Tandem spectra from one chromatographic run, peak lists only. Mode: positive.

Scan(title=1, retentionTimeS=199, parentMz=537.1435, msms={409.0060: 374, 389.0916: 958, 375.0936: 539, 372.0795: 969, 371.0809: 4001, 346.0903: 402, 322.0489: 380, 290.1061: 380, 259.0501: 726, 244.1687: 528, 243.0486: 490, 242.0419: 952, 241.0396: 5571, 225.0344: 413, 224.0289: 952, 223.0293: 9999, 206.0213: 490, 205.0176: 5082, 197.0514: 402, 189.1023: 556, 169.0966: 380, 120.0844: 363})

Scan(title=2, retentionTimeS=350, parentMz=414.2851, msms={355.1502: 1416, 354.2479: 1734, 323.1836: 3012, 285.1312: 2169, 267.1226: 9999, 245.1420: 2374, 232.9719: 1506, 220.1787: 2054, 219.9662: 1644, 219.7480: 2077, 219.1767: 4475, 219.1503: 1324, 205.1231: 1553, 163.1116: 5776, 159.0804: 1324, 137.0823: 1484, 133.0605: 1484, 121.0689: 1576, 107.0507: 2351, 106.0863: 1416, 101.0585: 2489, 83.0478: 1461})

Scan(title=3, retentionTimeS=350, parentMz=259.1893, msms={259.1886: 1121, 242.1818: 1011, 228.1365: 1158, 214.1172: 827, 187.0904: 901, 186.0933: 1893, 184.0737: 882, 177.0476: 919, 173.0819: 2536, 172.0747: 5532, 161.0810: 1232, 160.0736: 2390, 159.0685: 9999, 158.0666: 845, 142.9368: 1286, 131.0730: 974, 130.0629: 1672, 120.0420: 2132, 116.0647: 974, 99.0669: 1030, 92.0644: 1048, 85.9698: 956})

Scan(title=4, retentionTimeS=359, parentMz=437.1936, msms={437.1937: 9999, 433.0033: 767, 425.7578: 726, 378.2458: 699, 360.1237: 808, 325.6622: 671, 301.0076: 850, 256.9171: 740, 252.1160: 712, 250.9400: 808, 249.1860: 986, 230.1134: 795, 229.0201: 808, 199.0602: 781, 160.0320: 835, 151.0851: 712, 135.0814: 767, 135.0029: 850, 108.0962: 1041, 107.0837: 726, 105.0712: 1288, 86.0970: 767})

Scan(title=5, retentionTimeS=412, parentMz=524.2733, msms={522.5874: 2527, 484.2427: 1230, 464.2151: 1319, 463.2216: 2998, 347.0563: 1276, 325.1745: 1454, 309.2787: 1319, 309.0026: 1252, 306.9583: 1163, 288.1121: 1343, 277.0618: 1230, 258.1176: 1319, 202.1035: 1163, 195.0475: 1566, 184.0746: 9999, 128.0523: 1230, 125.0002: 1252, 124.9401: 1566, 123.1138: 1141, 109.0656: 1410, 104.1086: 4272, 93.0742: 1141})

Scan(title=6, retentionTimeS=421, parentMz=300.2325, msms={300.2333: 9999, 298.2170: 1097, 265.1356: 370, 247.1158: 364, 228.1755: 339, 228.1305: 545, 214.1197: 467, 202.1007: 358, 198.0972: 352, 186.0911: 1461, 185.1135: 412, 185.0853: 751, 184.0748: 1993, 177.0377: 394, 173.0820: 1739, 172.0767: 3733, 168.0766: 679, 161.1580: 376, 160.0725: 449, 159.0685: 5849, 148.0365: 358, 130.0667: 666})

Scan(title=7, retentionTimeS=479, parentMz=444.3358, msms={444.3376: 9999, 390.2033: 3829, 386.2435: 4219, 385.2816: 5000, 321.1325: 4689, 295.1624: 4296, 270.3134: 3750, 261.1285: 4533, 255.0627: 4533, 222.9418: 3673, 198.9730: 5392, 185.0024: 3593, 176.0634: 4063, 175.1283: 6016, 168.0409: 7109, 158.9247: 3986, 158.1038: 4453, 157.0284: 3750, 146.0117: 3906, 135.1153: 5780, 135.0051: 4689, 95.0843: 4846})

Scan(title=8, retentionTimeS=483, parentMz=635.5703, msms={601.4612: 914, 486.2828: 1011, 480.3350: 914, 466.2544: 1224, 455.3053: 1142, 389.2538: 1093, 388.2500: 914, 362.2578: 914, 361.2105: 914, 354.2887: 929, 274.1772: 914, 271.3166: 2007, 270.3150: 9999, 262.1916: 1093, 259.2483: 897, 246.7972: 1060, 200.9548: 1077, 156.1826: 995, 144.9256: 929, 121.0425: 1272, 89.1091: 1387, 57.9803: 995})

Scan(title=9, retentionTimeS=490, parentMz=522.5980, msms={522.5969: 9999, 520.3228: 1301, 506.2761: 909, 459.2800: 1322, 434.3565: 909, 431.2962: 1301, 375.2975: 1178, 371.2764: 992, 353.9633: 1198, 347.1449: 1467, 324.2357: 1095, 313.2696: 929, 278.2176: 1301, 268.2584: 1280, 263.1098: 950, 251.1855: 1178, 233.1932: 1033, 208.1360: 1074, 168.0384: 1426, 167.9765: 1343, 167.1043: 1095, 138.0688: 992})

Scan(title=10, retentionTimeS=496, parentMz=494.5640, msms={494.5643: 9999, 468.4972: 1037, 364.1782: 2408, 363.1686: 3327, 321.2177: 1153, 309.1662: 920, 307.1075: 2624, 252.0523: 970, 250.1444: 1053, 242.2431: 1187, 233.0958: 986, 232.1317: 936, 225.0706: 903, 207.0703: 1137, 205.0848: 1087, 204.1259: 970, 186.0826: 1103, 185.0810: 2710, 177.1252: 970, 159.0825: 1739, 139.0724: 986, 135.0464: 1120})

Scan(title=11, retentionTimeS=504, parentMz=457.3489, msms={457.3466: 9999, 455.5092: 713, 454.5127: 658, 440.3680: 695, 438.6885: 658, 438.3555: 658, 412.1519: 749, 398.1957: 1078, 382.3431: 658, 373.2095: 731, 325.3136: 640, 317.8958: 786, 297.1400: 987, 286.0338: 768, 277.1642: 859, 267.1559: 1334, 260.1069: 768, 255.2948: 1005, 255.1391: 1078, 175.1469: 1060, 115.0944: 1042, 109.0987: 1152})

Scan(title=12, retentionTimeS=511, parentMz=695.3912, msms={695.3901: 9999, 666.7539: 832, 633.3763: 734, 601.4904: 734, 572.3614: 705, 553.5316: 1030, 553.5126: 1227, 551.5187: 1058, 551.5056: 734, 550.5689: 1467, 549.4818: 931, 444.2893: 846, 341.1964: 762, 330.2481: 917, 292.1580: 804, 282.2874: 720, 263.1678: 691, 184.0726: 2313, 135.1205: 790, 123.1159: 959, 109.0989: 889, 97.1020: 804})

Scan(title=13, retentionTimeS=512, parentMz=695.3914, msms={695.3939: 9999, 692.4104: 1235, 577.5333: 1023, 553.5368: 1294, 552.5438: 1312, 551.5526: 2297, 551.5187: 1409, 550.5059: 984, 546.3041: 1332, 341.2994: 965, 315.7091: 1197, 309.2751: 1158, 305.1463: 984, 259.2420: 1100, 253.1838: 1100, 251.2297: 1042, 238.2258: 984, 189.1297: 1081, 184.0723: 2046, 164.1342: 965, 143.0865: 1081, 85.0653: 984})

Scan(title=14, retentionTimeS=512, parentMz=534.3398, msms={534.3394: 9999, 477.3078: 1016, 463.0366: 1133, 425.2326: 996, 423.2276: 1211, 423.1899: 1191, 422.2147: 3652, 419.2322: 1055, 407.4437: 1055, 348.1902: 1016, 348.1643: 1191, 348.1309: 1035, 335.2304: 1328, 282.2741: 1113, 213.0816: 1387, 177.0805: 1230, 159.1179: 1367, 146.0238: 1152, 133.0627: 1191, 121.0644: 1074, 119.0887: 1211, 107.0878: 1074})

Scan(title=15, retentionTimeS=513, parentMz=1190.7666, msms={866.2613: 587, 838.0372: 954, 814.7058: 746, 812.5341: 624, 810.6200: 575, 805.5625: 1028, 784.5662: 1211, 783.5532: 600, 735.7181: 624, 680.4179: 1359, 679.4192: 1163, 669.3849: 637, 599.5123: 1273, 535.3372: 3855, 535.1686: 698, 534.3396: 9999, 533.9783: 673, 531.3815: 575, 531.3357: 1053, 437.6606: 637, 337.2773: 685, 270.0946: 600})

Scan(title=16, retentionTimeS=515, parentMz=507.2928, msms={507.2910: 9999, 447.2755: 4436, 335.1519: 3818, 310.3177: 2146, 283.1833: 2328, 256.2628: 4836, 223.1557: 2654, 216.1091: 2654, 199.0901: 3237, 198.0848: 3381, 197.0805: 8398, 196.8729: 2218, 180.0722: 5273, 179.0678: 7055, 162.0677: 3054, 161.0600: 3635, 133.0611: 3527, 123.0808: 2436, 121.0710: 2546, 109.1029: 2473, 107.0837: 2617, 88.0763: 2473})

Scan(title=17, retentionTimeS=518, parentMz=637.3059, msms={637.3068: 3449, 583.2509: 615, 582.2461: 2355, 581.2427: 9999, 527.1828: 336, 526.1814: 1086, 525.1815: 2846, 503.3194: 341, 469.1175: 509, 395.0938: 350, 394.0905: 1019, 393.0857: 3608, 351.1719: 283, 338.0265: 277, 337.0265: 1557, 335.2303: 256, 295.1097: 289, 221.0375: 268, 189.1657: 462, 159.0866: 283, 147.1185: 1045, 141.0683: 400})

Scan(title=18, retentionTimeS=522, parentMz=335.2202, msms={320.1716: 1089, 296.1573: 1822, 280.1507: 1511, 236.1165: 933, 224.1267: 1311, 224.0921: 1044, 201.0676: 1222, 195.0965: 1355, 194.0769: 978, 193.1890: 1466, 186.1100: 1444, 180.1010: 1133, 170.0259: 1000, 169.0346: 1000, 168.0590: 1244, 168.0285: 9999, 140.0370: 2110, 128.0388: 1067, 124.0361: 1378, 118.0670: 1022, 115.0496: 1311, 78.0388: 1422})

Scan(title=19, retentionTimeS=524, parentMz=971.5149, msms={784.5601: 652, 753.5746: 664, 677.2919: 664, 661.2822: 991, 660.2899: 3508, 659.3673: 699, 659.2882: 2588, 579.5171: 816, 507.0275: 652, 465.2247: 711, 340.1323: 711, 339.1835: 641, 337.2301: 2331, 337.1145: 991, 336.2213: 3008, 335.8200: 804, 335.2183: 9999, 333.2386: 816, 333.1660: 757, 262.1980: 664, 259.2642: 874, 126.0535: 676})

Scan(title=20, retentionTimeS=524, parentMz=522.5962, msms={522.5983: 9999, 520.5741: 811, 482.1271: 527, 478.3329: 700, 354.3896: 578, 335.2177: 517, 309.1805: 629, 270.3180: 842, 260.0490: 517, 254.2000: 537, 238.1072: 710, 238.0753: 700, 226.2157: 598, 185.1322: 537, 184.0708: 659, 182.0455: 537, 171.1187: 608, 153.0238: 527, 152.0074: 537, 149.1000: 679, 124.0816: 649, 122.0748: 659})

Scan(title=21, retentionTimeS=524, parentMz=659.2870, msms={659.2895: 9999, 657.6032: 372, 640.3167: 494, 639.3181: 404, 583.2486: 1456, 582.3445: 391, 582.2401: 718, 526.2047: 423, 417.5043: 404, 394.0779: 513, 392.1696: 391, 391.1579: 398, 350.2818: 423, 347.2896: 378, 339.1509: 372, 338.0286: 391, 323.1861: 404, 235.9883: 366, 221.1470: 391, 219.1620: 385, 180.1144: 398, 100.9774: 404})

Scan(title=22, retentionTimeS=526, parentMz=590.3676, msms={590.3657: 9999, 588.3501: 1601, 574.2326: 1366, 531.3504: 1272, 530.3464: 3469, 528.3301: 1460, 474.2786: 1617, 470.3204: 1789, 427.1863: 1161, 418.2176: 2544, 322.2418: 1130, 280.1581: 2622, 262.1357: 1993, 244.1316: 1570, 234.1469: 2370, 223.0997: 1476, 216.1375: 1288, 205.0874: 1632, 188.1420: 1146, 115.0774: 1288, 101.0693: 1083, 73.9956: 1146})

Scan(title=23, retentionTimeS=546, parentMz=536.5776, msms={536.5772: 9999, 466.5044: 1210, 451.9784: 893, 434.2579: 893, 423.2067: 1061, 397.3915: 950, 379.2946: 856, 334.1654: 1247, 285.2985: 1694, 284.2950: 1489, 283.2841: 969, 282.2759: 1006, 277.1349: 931, 248.2489: 1080, 234.1478: 1322, 223.0937: 1099, 210.1142: 1043, 205.0876: 856, 193.0496: 856, 184.0712: 950, 152.0078: 1192, 121.0659: 1061})

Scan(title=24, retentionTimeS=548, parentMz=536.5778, msms={536.5820: 9999, 534.3919: 1008, 482.2673: 1160, 419.2690: 1045, 364.3040: 1027, 334.3212: 1103, 332.2128: 989, 322.2309: 1236, 309.1598: 1160, 295.0976: 1178, 284.2950: 1216, 279.0821: 1122, 270.3201: 1160, 265.2521: 970, 260.1647: 1122, 234.1140: 1045, 153.0559: 1027, 150.0970: 1064, 137.1291: 1027, 121.0690: 1045, 105.0691: 1122, 95.0849: 1008})

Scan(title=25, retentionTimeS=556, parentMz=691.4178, msms={691.4174: 9999, 682.0339: 350, 552.5483: 377, 552.4955: 600, 551.5665: 344, 550.5523: 1294, 549.4912: 616, 541.1494: 355, 447.1836: 516, 446.1881: 638, 429.3332: 339, 419.3582: 400, 388.2190: 344, 297.3008: 400, 297.1323: 350, 281.1299: 489, 279.1202: 555, 219.1734: 539, 184.0752: 1094, 176.9905: 366, 175.1310: 350, 117.0905: 417})

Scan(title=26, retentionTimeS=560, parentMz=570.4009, msms={489.3043: 673, 461.2969: 974, 460.2718: 914, 458.2631: 612, 289.1288: 652, 269.1020: 873, 267.1205: 592, 262.1374: 663, 252.0910: 3484, 251.0907: 9999, 235.0886: 602, 233.0794: 1576, 223.0947: 1064, 216.1416: 673, 207.9242: 622, 207.0977: 673, 205.0874: 3774, 203.1195: 652, 187.0760: 1014, 177.0940: 903, 161.0951: 974, 151.0998: 663})

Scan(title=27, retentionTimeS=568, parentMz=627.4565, msms={494.4304: 1715, 458.2450: 2583, 456.2899: 1798, 396.2738: 2107, 372.2332: 1942, 364.2198: 1798, 323.1606: 1983, 312.3237: 2107, 309.1549: 2273, 308.1497: 9999, 307.1461: 1921, 306.1339: 2788, 290.1370: 3017, 288.1208: 1859, 280.1482: 2046, 269.1041: 1798, 266.1371: 5165, 233.0826: 3181, 219.1031: 1777, 196.1036: 1963, 177.1121: 2066, 155.0938: 1736})

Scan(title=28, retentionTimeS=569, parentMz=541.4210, msms={538.5820: 1597, 482.3919: 1929, 264.1240: 9999, 262.1117: 3281, 240.1290: 1640, 225.0781: 5410, 207.0663: 6205, 207.0364: 1684, 197.0776: 1708, 192.1378: 2527, 190.1215: 4301, 183.0670: 8691, 179.0686: 2483, 168.1004: 2084, 165.0540: 4633, 151.0728: 1708, 137.0584: 2683, 136.0790: 1575, 133.0638: 1575, 121.0623: 2505, 105.0691: 1752, 101.0726: 2439})

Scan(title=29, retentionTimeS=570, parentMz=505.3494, msms={505.3505: 9999, 502.3394: 1247, 464.3513: 1247, 394.2279: 1466, 393.2221: 3042, 303.0183: 1291, 284.2936: 3808, 279.0873: 1247, 269.3049: 1225, 256.2628: 3152, 239.0583: 1356, 232.1081: 1532, 217.8897: 1313, 177.0702: 1400, 159.0880: 1466, 142.0897: 1203, 141.0702: 1313, 130.1235: 1576, 116.1055: 1269, 97.1022: 1225, 93.0743: 1444, 88.0745: 1400})

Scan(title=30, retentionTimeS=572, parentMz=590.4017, msms={590.4023: 9999, 587.5408: 1267, 509.5507: 1150, 480.2642: 1169, 479.2696: 4035, 478.2731: 5400, 419.2604: 1423, 366.1483: 1540, 335.2265: 1189, 310.3060: 2378, 290.2108: 1910, 279.1632: 1228, 262.1559: 1286, 254.0749: 1852, 221.1408: 1326, 211.0788: 1150, 209.0748: 1247, 208.0671: 1247, 181.0438: 1501, 133.0878: 1208, 126.0490: 1326, 110.0746: 1169})

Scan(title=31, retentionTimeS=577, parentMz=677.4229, msms={677.4229: 9999, 674.4568: 1817, 618.4083: 2029, 617.3986: 3332, 566.3092: 1140, 565.2996: 1343, 538.4934: 475, 537.5443: 462, 537.4863: 643, 506.2851: 445, 505.2769: 2539, 467.7837: 343, 431.2011: 449, 297.0985: 532, 281.0962: 326, 280.0904: 616, 279.0872: 678, 251.1013: 405, 234.1503: 361, 221.0847: 396, 184.0827: 317, 118.0626: 317})

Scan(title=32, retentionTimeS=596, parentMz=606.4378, msms={606.4353: 5541, 604.5612: 1337, 494.3217: 2319, 436.3011: 1350, 434.2885: 6708, 382.1908: 1560, 364.1742: 1481, 336.1826: 3054, 323.1728: 2123, 322.1656: 5175, 304.1538: 2583, 279.1339: 1337, 277.1616: 2175, 276.1603: 9999, 259.1539: 1467, 258.1504: 5190, 248.1338: 1494, 245.1178: 1599, 236.1386: 1297, 235.1293: 4167, 217.1220: 1795, 190.1242: 1953})

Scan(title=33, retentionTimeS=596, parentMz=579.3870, msms={579.3859: 9999, 577.5438: 1095, 577.3726: 7865, 537.3284: 881, 493.5745: 908, 468.2649: 1322, 467.2642: 1749, 466.2523: 1362, 465.2530: 2883, 429.2806: 1095, 282.3180: 895, 246.1477: 908, 242.2872: 1535, 225.0759: 961, 211.1326: 828, 211.0719: 881, 202.1320: 881, 187.0471: 868, 141.0656: 841, 123.0985: 1055, 118.0896: 1055, 86.1082: 854})

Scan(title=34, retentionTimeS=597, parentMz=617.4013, msms={617.4021: 9999, 615.5798: 920, 615.4778: 887, 573.5839: 674, 557.4222: 599, 506.2827: 716, 505.2743: 2512, 475.3457: 620, 449.2209: 1219, 393.1544: 1550, 387.2207: 631, 363.1662: 631, 335.2144: 610, 330.1937: 631, 266.1396: 620, 264.2781: 599, 261.0693: 631, 200.1523: 749, 169.0499: 781, 156.1129: 588, 147.0777: 620, 131.0717: 684})

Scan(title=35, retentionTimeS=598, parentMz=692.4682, msms={692.4686: 9999, 690.7827: 1148, 690.5150: 1295, 689.6761: 1255, 689.5142: 961, 689.5061: 3071, 634.4513: 1401, 633.4547: 1669, 632.4463: 8383, 552.5018: 2149, 551.5577: 1028, 551.4994: 2430, 550.5436: 1669, 549.4853: 1175, 498.3438: 1376, 484.4859: 1001, 302.1586: 1308, 240.1928: 1041, 228.0894: 2003, 211.0607: 1228, 184.0745: 2217, 182.0854: 1135})

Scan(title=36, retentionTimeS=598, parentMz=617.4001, msms={617.4007: 9999, 615.5795: 1466, 615.4846: 2474, 615.4390: 654, 614.6387: 495, 613.4680: 579, 507.2829: 924, 506.2769: 1102, 505.2780: 2744, 483.5151: 495, 460.2961: 765, 410.8320: 523, 395.9407: 504, 393.1572: 897, 375.1516: 532, 318.3486: 551, 206.1042: 635, 205.0838: 551, 193.0420: 560, 110.0702: 672, 100.0782: 542, 89.0601: 542})

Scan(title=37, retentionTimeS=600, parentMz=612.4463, msms={382.2294: 1376, 378.3259: 1376, 339.2840: 1561, 311.3010: 1352, 297.0965: 4592, 283.2730: 1888, 280.0930: 1794, 279.0886: 9999, 262.0753: 2331, 261.0795: 2168, 251.0957: 2424, 246.1913: 1376, 236.1007: 1655, 235.0914: 2470, 233.0786: 3286, 221.1848: 1445, 207.1010: 2610, 190.1119: 1584, 161.0970: 1561, 160.0642: 1561, 143.0814: 1492, 132.1422: 1352})

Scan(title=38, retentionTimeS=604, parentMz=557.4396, msms={557.4392: 9999, 555.3663: 1167, 553.2491: 662, 518.5788: 547, 494.5327: 578, 444.2980: 589, 385.1157: 799, 384.2190: 641, 383.2727: 547, 383.2117: 557, 355.1089: 620, 333.1954: 652, 332.2165: 684, 330.1328: 557, 247.8228: 620, 231.1012: 610, 191.1279: 746, 169.0966: 684, 167.0941: 641, 135.1137: 568, 133.0857: 631, 87.0458: 610})

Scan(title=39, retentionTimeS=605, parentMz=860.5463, msms={860.5499: 2403, 858.5301: 1323, 731.4103: 1835, 693.3636: 1236, 675.3525: 1722, 638.3046: 1092, 637.3055: 1784, 620.2911: 1124, 619.2880: 2541, 583.3687: 1922, 582.2433: 1273, 581.2404: 3296, 564.2329: 1872, 563.2278: 2365, 529.3035: 1124, 528.3027: 2951, 527.3000: 8251, 473.2446: 1255, 472.2416: 3191, 471.2386: 7358, 416.1797: 3877, 415.1761: 9999})

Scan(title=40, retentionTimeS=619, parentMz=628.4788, msms={625.4639: 2076, 282.2842: 1477, 281.1313: 1477, 272.0879: 1317, 264.1331: 1238, 263.1293: 1238, 239.0554: 1398, 226.0780: 1197, 225.0751: 9999, 211.0803: 1138, 207.0601: 1197, 200.1132: 1257, 197.0766: 1297, 189.0555: 1138, 184.8944: 1218, 179.0710: 1277, 177.0806: 1297, 162.0602: 1257, 161.0601: 3413, 132.1036: 1257, 124.0839: 1197, 107.0848: 1218})

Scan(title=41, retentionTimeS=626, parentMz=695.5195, msms={692.4612: 398, 640.4547: 393, 506.3449: 464, 395.2250: 330, 394.2227: 458, 377.2125: 209, 376.2119: 592, 338.1598: 406, 322.1530: 437, 321.1537: 1650, 320.1496: 9999, 303.1416: 372, 302.1398: 1247, 293.1566: 233, 292.1540: 969, 275.1479: 497, 274.1436: 1863, 257.1370: 265, 256.1332: 1146, 246.1467: 490, 228.1420: 379, 165.0545: 384})

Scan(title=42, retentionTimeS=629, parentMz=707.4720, msms={707.4725: 9999, 705.4495: 1165, 704.4807: 733, 703.6494: 611, 646.4641: 724, 565.5270: 724, 563.4894: 611, 367.2697: 601, 361.2526: 714, 339.2902: 601, 322.1634: 601, 320.1487: 1100, 297.0978: 752, 279.0867: 1550, 274.1136: 620, 244.1316: 658, 235.1068: 677, 219.1044: 677, 211.1186: 1071, 205.1957: 658, 184.0735: 1560, 98.9918: 921})

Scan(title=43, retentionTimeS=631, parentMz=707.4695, msms={707.4669: 9999, 705.4559: 1042, 669.4260: 859, 651.2154: 666, 649.4766: 627, 595.3531: 946, 594.3836: 685, 565.6610: 676, 564.5309: 878, 563.5067: 753, 554.3805: 637, 452.2858: 637, 445.2688: 1042, 417.3454: 994, 360.2514: 627, 297.0938: 1081, 279.0816: 1650, 265.1046: 656, 235.0972: 1052, 207.1076: 695, 184.0725: 1709, 118.1015: 782})

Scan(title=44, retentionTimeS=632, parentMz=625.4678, msms={622.4337: 1243, 451.2849: 1261, 339.2826: 1097, 290.1332: 1133, 265.2682: 1152, 264.2672: 1444, 256.2008: 1133, 255.0836: 1097, 254.0721: 1627, 253.0708: 9999, 236.0707: 1243, 235.0591: 3564, 211.0658: 1627, 209.0808: 3510, 207.0629: 4826, 181.0867: 2578, 181.0522: 4917, 163.0788: 5283, 161.0599: 1133, 134.8573: 1133, 133.0622: 1207, 121.0644: 1297})

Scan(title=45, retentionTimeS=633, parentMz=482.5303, msms={482.5310: 9999, 480.5501: 3225, 464.5202: 3598, 455.4380: 887, 437.2209: 707, 415.3106: 732, 324.3747: 707, 294.3238: 720, 286.3001: 887, 282.3173: 1118, 268.2981: 848, 258.2796: 1169, 256.2586: 797, 255.3207: 784, 254.2820: 2120, 254.0011: 745, 244.0232: 720, 240.2689: 1529, 230.2523: 1376, 226.2552: 1555, 176.0666: 784, 101.0595: 732})

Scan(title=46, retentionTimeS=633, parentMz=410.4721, msms={410.4751: 9999, 408.4965: 798, 392.2175: 1153, 353.1381: 665, 338.0249: 1175, 326.1723: 1463, 309.2967: 1197, 292.1961: 909, 259.8062: 732, 257.3066: 842, 229.1980: 1197, 217.0457: 1597, 186.2189: 1153, 154.9978: 1020, 147.0733: 1108, 118.0651: 754, 109.0989: 1064, 93.0686: 1507})

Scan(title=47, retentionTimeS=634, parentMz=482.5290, msms={482.5305: 9999, 480.5499: 7719, 465.5297: 1239, 464.5116: 2514, 381.4262: 751, 352.3980: 751, 286.3129: 801, 282.3132: 1127, 270.3168: 738, 259.2822: 951, 258.2781: 1377, 255.2928: 801, 254.2868: 2315, 244.2691: 776, 230.2480: 751, 228.2425: 763, 226.2539: 1627, 224.0534: 814, 219.1736: 713, 157.1206: 788, 149.1317: 738, 91.9900: 701})

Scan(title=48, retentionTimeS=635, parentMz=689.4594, msms={689.4567: 9999, 687.4954: 3186, 686.6406: 1402, 686.5969: 1337, 686.4542: 1798, 618.5208: 1039, 574.9802: 1039, 571.5486: 1122, 552.4934: 1172, 549.4787: 1205, 365.2036: 1089, 309.1341: 1006, 302.2191: 1023, 286.2389: 1039, 281.1097: 1056, 265.1451: 1039, 263.1280: 1188, 240.2273: 1072, 239.1379: 1205, 121.0688: 1188, 101.0693: 1056, 89.0572: 1006})

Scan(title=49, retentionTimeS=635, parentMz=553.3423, msms={551.6319: 4328, 550.6245: 8852, 538.3048: 1149, 509.5586: 1053, 499.2877: 1188, 498.2798: 6572, 497.3701: 1149, 497.2817: 9999, 465.5251: 1666, 453.3648: 1188, 442.2298: 2049, 441.2195: 2049, 385.1609: 1245, 309.1177: 1111, 295.3026: 1111, 295.2691: 1245, 282.3150: 1207, 254.2920: 1111, 238.0847: 1073, 184.0628: 1111, 124.0883: 1073, 87.0588: 1245})

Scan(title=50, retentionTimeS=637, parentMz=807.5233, msms={807.5243: 9999, 805.5137: 5800, 804.5670: 1400, 803.5306: 1131, 751.5193: 1849, 750.5067: 1544, 749.5182: 1993, 747.5132: 1742, 697.4060: 1203, 625.5231: 2047, 448.3100: 1131, 392.1787: 1293, 344.9793: 1113, 311.1157: 2298, 303.1817: 1131, 214.9484: 1131, 207.9973: 1149, 184.0730: 6425, 175.1422: 1149, 146.9815: 2820, 125.0984: 1490, 86.0942: 1113})

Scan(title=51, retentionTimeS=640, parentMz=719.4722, msms={719.4715: 9999, 717.5089: 659, 716.5110: 698, 661.4692: 604, 658.4680: 698, 607.3646: 1365, 605.5502: 768, 578.5260: 1043, 577.5178: 2384, 576.5215: 674, 544.3688: 612, 534.2957: 565, 327.0952: 619, 300.1151: 565, 282.3245: 635, 281.0900: 596, 267.0874: 1255, 264.2714: 604, 247.2489: 627, 245.2292: 635, 203.0826: 565, 184.0734: 4172})

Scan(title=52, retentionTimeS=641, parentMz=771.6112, msms={771.6104: 7548, 644.5356: 2783, 631.5558: 1510, 628.5511: 2311, 627.5368: 2170, 515.3784: 1579, 468.3778: 1627, 319.1341: 1485, 288.1493: 1533, 285.3050: 1533, 206.0366: 1415, 184.0750: 9999, 182.0244: 2854, 164.0406: 1675, 164.0109: 2641, 132.1060: 1485, 120.9640: 1368, 111.1159: 1721, 110.0831: 1556, 88.8954: 1604, 85.0984: 1485, 81.0581: 1415})

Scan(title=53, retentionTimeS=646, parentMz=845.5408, msms={845.5413: 9999, 843.5897: 2174, 842.5796: 3493, 790.5255: 1087, 785.5234: 1285, 784.0352: 989, 780.5627: 3147, 774.5183: 1021, 565.5552: 989, 554.3975: 989, 549.7268: 1054, 519.2963: 989, 512.9603: 1087, 509.2168: 1087, 435.1419: 1021, 425.2549: 1054, 411.1534: 989, 397.1905: 989, 345.1604: 1005, 321.1056: 1037, 255.1593: 1087, 185.0736: 1103})

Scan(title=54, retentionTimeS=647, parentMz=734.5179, msms={734.5128: 4868, 732.6431: 1061, 682.7476: 862, 673.4920: 889, 617.5167: 1153, 591.5224: 955, 590.5247: 1578, 399.2209: 968, 352.2274: 835, 348.1541: 928, 339.3005: 928, 322.2103: 862, 304.2138: 862, 297.1373: 862, 277.2080: 809, 240.0833: 889, 237.1201: 875, 196.8650: 955, 184.0750: 9999, 181.0498: 915, 110.0687: 889, 101.0696: 915})

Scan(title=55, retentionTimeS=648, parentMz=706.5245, msms={706.5235: 9999, 703.5798: 2140, 703.5141: 1824, 702.5061: 1711, 683.2026: 1373, 635.0690: 1577, 626.2580: 1599, 605.5486: 1847, 594.3973: 4504, 534.3418: 1351, 483.2860: 1599, 482.2692: 2071, 475.3249: 1937, 467.2680: 1599, 382.2379: 1396, 320.2178: 1532, 320.1154: 1418, 244.1623: 1644, 206.0848: 2140, 201.1098: 1329, 184.0732: 3379, 117.0884: 1396})

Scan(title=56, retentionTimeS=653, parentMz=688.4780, msms={688.4771: 9999, 686.6439: 2307, 685.6702: 1174, 619.5298: 1802, 604.5925: 1174, 577.3542: 4189, 576.3563: 5810, 551.5069: 1174, 541.3688: 1276, 372.1899: 1133, 355.1698: 1276, 328.2582: 1235, 295.1261: 1276, 261.1154: 1276, 241.2429: 1235, 231.1858: 1437, 221.1033: 1295, 209.1043: 1133, 175.1553: 1174, 124.0843: 1356, 120.0020: 1153, 101.0716: 1356})

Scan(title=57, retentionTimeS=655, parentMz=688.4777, msms={688.4773: 9999, 686.5908: 676, 686.4688: 911, 619.5270: 773, 577.3561: 1780, 576.3579: 1683, 551.5021: 1448, 550.5615: 1200, 549.4808: 842, 518.1147: 800, 517.3907: 800, 452.1656: 704, 424.3246: 676, 420.2441: 786, 416.2763: 759, 416.0816: 814, 415.2224: 731, 267.1278: 662, 256.9183: 773, 251.0975: 717, 244.9220: 662, 205.1138: 704})

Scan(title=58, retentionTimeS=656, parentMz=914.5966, msms={914.5926: 9999, 912.7259: 644, 912.6385: 723, 910.6790: 605, 856.6060: 703, 854.5765: 1406, 780.5515: 1582, 605.3829: 596, 550.3229: 918, 475.2561: 762, 474.2509: 596, 438.2210: 1006, 420.2037: 635, 419.1891: 1299, 418.1902: 850, 381.1563: 869, 379.1917: 713, 378.1925: 1787, 360.1807: 1230, 229.9808: 615, 124.0884: 762, 99.0926: 586})

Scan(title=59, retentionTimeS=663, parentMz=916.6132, msms={916.6104: 9999, 914.5980: 2600, 914.4412: 1117, 912.6407: 2844, 859.5660: 1152, 799.6154: 995, 781.6951: 1047, 781.5361: 1135, 780.5547: 2932, 770.5643: 1082, 647.4348: 1640, 553.2861: 1117, 541.2651: 1222, 316.2143: 1117, 308.1713: 1204, 293.2021: 1135, 249.1293: 995, 205.1214: 1186, 115.1071: 1308, 96.0140: 1117, 87.1107: 1344, 86.0158: 1117})

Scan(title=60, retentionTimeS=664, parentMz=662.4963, msms={662.4973: 9999, 660.6395: 539, 660.4653: 485, 651.0582: 403, 647.7047: 396, 598.3983: 704, 590.3535: 464, 569.6726: 430, 551.3724: 881, 550.3726: 2411, 439.2461: 908, 420.3111: 970, 418.2190: 424, 337.1702: 785, 325.9559: 512, 283.2867: 464, 269.2522: 417, 264.2679: 485, 246.1916: 396, 234.1472: 451, 147.0512: 417, 139.0350: 499})

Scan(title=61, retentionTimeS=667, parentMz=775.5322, msms={775.5301: 9999, 773.6102: 1471, 773.5652: 825, 772.6111: 762, 771.6261: 688, 721.4880: 825, 721.4706: 751, 663.4086: 1566, 647.4436: 1174, 645.5397: 677, 597.4862: 1301, 344.9954: 783, 307.0804: 910, 297.0704: 666, 271.1075: 720, 185.0860: 910, 184.0724: 1069, 161.9862: 773, 150.1136: 741, 148.0892: 1355, 146.9761: 857, 86.0985: 688})

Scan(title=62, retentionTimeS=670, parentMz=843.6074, msms={843.6062: 9999, 788.5329: 1588, 783.5817: 2995, 780.5489: 1606, 762.6140: 1588, 721.5002: 1407, 647.4504: 1119, 603.5254: 1372, 565.5481: 1173, 466.1430: 1065, 425.0441: 1263, 342.0269: 1137, 323.1585: 2112, 251.0887: 3176, 200.8534: 1083, 163.1501: 1065, 158.0265: 1155, 132.1013: 1137, 124.0856: 3484, 123.0873: 1191, 122.0727: 1444, 105.0691: 1137})

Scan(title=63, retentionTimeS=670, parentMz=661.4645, msms={661.4629: 9999, 659.5221: 1040, 659.3169: 871, 658.5662: 1378, 658.5025: 1066, 597.6211: 845, 551.3989: 832, 550.3550: 988, 549.3380: 1300, 507.3391: 871, 478.3398: 1417, 477.3192: 1040, 337.2024: 1327, 295.1947: 962, 280.7433: 871, 280.2672: 871, 263.1260: 871, 253.1933: 845, 231.0913: 923, 226.0783: 910, 211.0080: 806, 195.9758: 871})

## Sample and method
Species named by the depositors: Homo sapiens
Mass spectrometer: maXis
Preparation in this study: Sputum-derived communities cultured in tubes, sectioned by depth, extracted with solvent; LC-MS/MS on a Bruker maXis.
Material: sputum culture section
Project: 3D WinCF Tubes
